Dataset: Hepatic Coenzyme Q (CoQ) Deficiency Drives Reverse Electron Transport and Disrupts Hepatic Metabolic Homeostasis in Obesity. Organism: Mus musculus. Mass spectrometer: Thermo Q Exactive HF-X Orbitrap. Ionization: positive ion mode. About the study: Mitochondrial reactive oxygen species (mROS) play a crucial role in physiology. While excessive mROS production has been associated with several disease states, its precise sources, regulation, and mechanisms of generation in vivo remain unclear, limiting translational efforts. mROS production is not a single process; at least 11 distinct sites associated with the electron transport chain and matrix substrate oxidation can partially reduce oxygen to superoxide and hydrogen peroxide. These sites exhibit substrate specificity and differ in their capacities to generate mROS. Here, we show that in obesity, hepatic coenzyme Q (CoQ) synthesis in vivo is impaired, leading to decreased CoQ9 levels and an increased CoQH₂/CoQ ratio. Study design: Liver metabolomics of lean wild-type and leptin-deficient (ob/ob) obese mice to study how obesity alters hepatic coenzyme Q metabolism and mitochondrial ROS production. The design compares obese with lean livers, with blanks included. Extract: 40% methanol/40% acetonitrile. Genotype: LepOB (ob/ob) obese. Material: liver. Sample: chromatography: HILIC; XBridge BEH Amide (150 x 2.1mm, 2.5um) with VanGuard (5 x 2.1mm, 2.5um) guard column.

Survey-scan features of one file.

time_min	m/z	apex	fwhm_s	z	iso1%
4.38	166.108	2.3e4	5	-	-
4.38	143.118	2.2e4	11	-	-
4.38	318.979	2.1e4	32	-	-
4.38	229.034	2.0e4	51	-	-
4.38	179.126	1.9e4	29	-	-
4.38	360.148	1.8e4	11	-	-
4.38	388.342	1.8e4	56	-	-
4.38	359.372	1.7e4	37	-	-
4.40	126.048	1.1e5	12	-	-
4.40	157.080	6.4e4	5	-	-
4.40	242.054	3.6e4	61	-	-
4.40	607.538	2.7e4	10	-	-
4.40	89.072	2.5e4	232	-	-
4.40	247.227	2.4e4	60	-	-
4.40	316.212	1.5e4	12	-	-
4.42	125.996	1.6e5	7	-	-
4.42	172.061	1.4e5	13	-	-
4.42	139.123	4.6e4	187	-	-
4.42	84.045	4.1e4	18	-	-
4.42	123.092	3.6e4	23	-	-
4.42	920.075	2.6e4	5	-	-
4.42	196.145	2.3e4	6	-	-
4.42	797.056	2.3e4	16	-	-
4.42	295.098	1.9e4	34	-	-
4.42	232.170	1.9e4	111	-	-
4.42	101.108	1.5e4	13	-	-
4.42	415.995	1.5e4	15	-	-
4.44	110.008	6.0e4	10	-	-
4.44	751.096	5.4e4	7	-	-
4.44	118.108	4.9e4	11	-	-
4.44	142.123	3.7e4	61	-	-
4.44	345.003	3.5e4	18	-	-
4.44	190.091	3.5e4	14	-	-
4.44	378.047	3.5e4	9	-	-
4.44	175.123	3.5e4	120	-	-
4.44	270.010	2.7e4	6	-	-
4.44	80.965	2.4e4	6	-	-
4.44	255.075	2.4e4	67	-	-
4.44	699.580	2.2e4	5	-	-
4.46	626.082	1.5e5	9	-	-
